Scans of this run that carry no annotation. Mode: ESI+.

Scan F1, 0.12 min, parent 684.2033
684.2132 349
684.2021 576
684.1947 999
598.8356 37
580.0895 37
578.9772 37
577.9442 37
577.1768 37
561.9127 37
560.7846 37
558.7655 37
551.9764 37
547.3092 37
429.0978 115
225.1180 37
207.9727 37

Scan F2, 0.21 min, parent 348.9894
349.2415 182
349.2283 182
349.2151 363
349.2099 254
349.2019 454
349.1914 708
349.1861 490
349.1808 854
349.1755 363
349.0673 254
349.0620 218
349.0066 254
348.9987 599
348.9908 999
348.9855 400
348.9802 182
348.9723 182

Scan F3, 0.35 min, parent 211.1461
211.1490 999
211.1429 534
194.1393 52
169.1240 121
169.1038 293
169.1001 241
127.0660 121
105.0348 121

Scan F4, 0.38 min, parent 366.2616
366.2617 999
349.2901 98
88.1145 999
88.1105 696

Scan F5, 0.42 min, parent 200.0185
200.0181 223
159.0354 331
159.0301 445
159.0265 277
158.9962 608
139.9995 831
98.9807 500
98.9764 999
98.9736 777

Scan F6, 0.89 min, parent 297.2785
297.2798 999
297.2750 620
265.2610 86
265.2563 161
265.2517 247
265.2426 86
247.2489 86
247.2445 150
247.2378 183
135.1195 33

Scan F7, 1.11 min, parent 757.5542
757.5637 860
757.5521 999
693.2942 33
664.9227 33
651.8283 33
651.1611 33
459.2823 66
384.8326 33

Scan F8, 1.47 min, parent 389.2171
389.2162 999
372.3059 57
372.2268 115
372.2159 57
372.0933 115
371.3142 57
344.1629 408
344.1524 350
343.1571 115
343.1362 115
214.0850 115
195.0777 115
195.0639 115
59.0621 57

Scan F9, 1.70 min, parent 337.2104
337.2054 990
279.0897 88
216.9536 44
213.7523 44
210.1609 44
208.8826 44
203.1256 44
196.9569 44
167.1602 44
99.0834 44
89.1160 44
84.0912 44
59.0696 320
59.0620 999
58.8894 92

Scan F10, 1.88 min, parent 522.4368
522.4411 685
522.4346 999
518.3253 103
505.4240 211
505.3827 211
289.2351 160
145.1228 160

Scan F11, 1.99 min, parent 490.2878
490.2930 999
490.2837 558
488.7144 30
446.9076 63
431.2262 60
431.1939 30
404.9571 30
402.9778 30
59.0633 30

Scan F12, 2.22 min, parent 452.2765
452.2724 999
434.2646 217
311.2554 132
107.9715 42

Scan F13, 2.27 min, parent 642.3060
642.3052 999
598.9406 49
598.2734 49
582.7343 49
582.2944 97
582.2637 49
580.8361 49
580.2369 49
580.1349 49
343.2020 49

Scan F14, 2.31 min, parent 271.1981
184.9795 999
159.1333 999
153.1294 999
144.1066 999
133.1021 999
131.1063 999
59.0718 999
57.0852 999

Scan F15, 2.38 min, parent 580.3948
580.3941 521
580.3873 560
550.2997 121
522.3746 321
522.3649 360
522.3521 521
522.3456 999
522.3359 560
522.3295 321
521.3450 200
521.3386 200
521.3322 121

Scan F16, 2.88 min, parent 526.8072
526.8104 739
510.3280 217
510.3120 174
496.3556 217
496.3462 174
496.3398 523
496.3336 999
496.3178 259
478.3189 132
478.3065 174
184.0721 85

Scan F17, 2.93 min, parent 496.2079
478.3346 765
478.3284 956
184.0743 999
104.1062 448

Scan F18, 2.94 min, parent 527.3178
527.3231 950
527.3134 999
512.0021 113
510.4080 108
510.3314 330
510.3218 330
510.3091 383
466.2920 108
327.2038 108
184.0724 167

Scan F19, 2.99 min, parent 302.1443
302.1426 999
285.2434 190
285.2148 123
285.1790 123
111.0825 61
88.1146 61

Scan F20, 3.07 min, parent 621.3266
621.3347 608
621.3276 999
559.5517 54
558.8701 54
545.3716 54
522.3547 54
514.9604 54
505.2755 54
502.2343 54
501.2279 54
497.8270 54
474.8492 54
464.6612 54
463.5471 54
396.8718 54
363.1675 54
225.1883 54
104.1060 54

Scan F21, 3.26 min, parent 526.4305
526.4377 591
526.4280 999
509.4125 182
509.4029 271
480.3297 89
327.1908 138
83.0875 44

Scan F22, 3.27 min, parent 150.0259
150.0245 999
122.0737 20
122.0347 83
122.0253 40
94.0343 20
93.0327 20
89.0040 20
68.0587 20
66.0456 20
65.0391 20
62.9291 20

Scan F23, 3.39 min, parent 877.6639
877.6692 495
877.6608 999
859.4438 49
856.3938 49
851.5135 49
847.4532 49
839.9512 49
834.4241 49
169.9834 49

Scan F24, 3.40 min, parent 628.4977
628.5040 668
628.4933 999
611.4212 54
611.3513 54
611.1871 54
608.3019 54
598.2520 54
587.4739 54
585.1989 54
567.1468 54
415.2541 109
297.2533 54
265.1623 54
225.1267 54
133.0828 54

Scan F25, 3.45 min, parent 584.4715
584.4782 945
584.4645 999
567.4600 168
567.4432 109

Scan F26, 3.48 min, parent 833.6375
833.6334 999
816.5880 121
789.8245 121
335.2960 61

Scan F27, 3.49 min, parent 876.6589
876.6658 858
876.6574 999
876.6490 921
814.8004 67
304.2562 34

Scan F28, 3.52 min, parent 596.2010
596.2084 999
596.1981 693
579.5122 85
492.0089 42
476.1585 42
472.0331 42
59.0686 85
59.0610 85

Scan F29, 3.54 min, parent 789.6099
789.6138 999
789.6019 863
728.1378 65
711.7193 65
696.0060 65
153.0860 65

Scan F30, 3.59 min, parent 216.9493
216.9494 252
173.0809 162
158.0145 999
158.0109 910
155.0641 162
111.1137 162
98.9724 162
69.0766 162
57.0703 81

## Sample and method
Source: Homo sapiens
Study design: Plasma lipidomics of women with cervical intraepithelial neoplasia grades 1 and 2/3, cervical cancer, and healthy controls. The study asks how plasma lipids change along progression from normal to precancer to cancer.
Preparation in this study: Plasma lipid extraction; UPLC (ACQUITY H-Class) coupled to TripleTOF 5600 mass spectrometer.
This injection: material: plasma; clinical group: cervical cancer
Study: Comparable plasma lipid changes in patients with high-grade cervical intraepithelial neoplasia and patients with cervical cancer
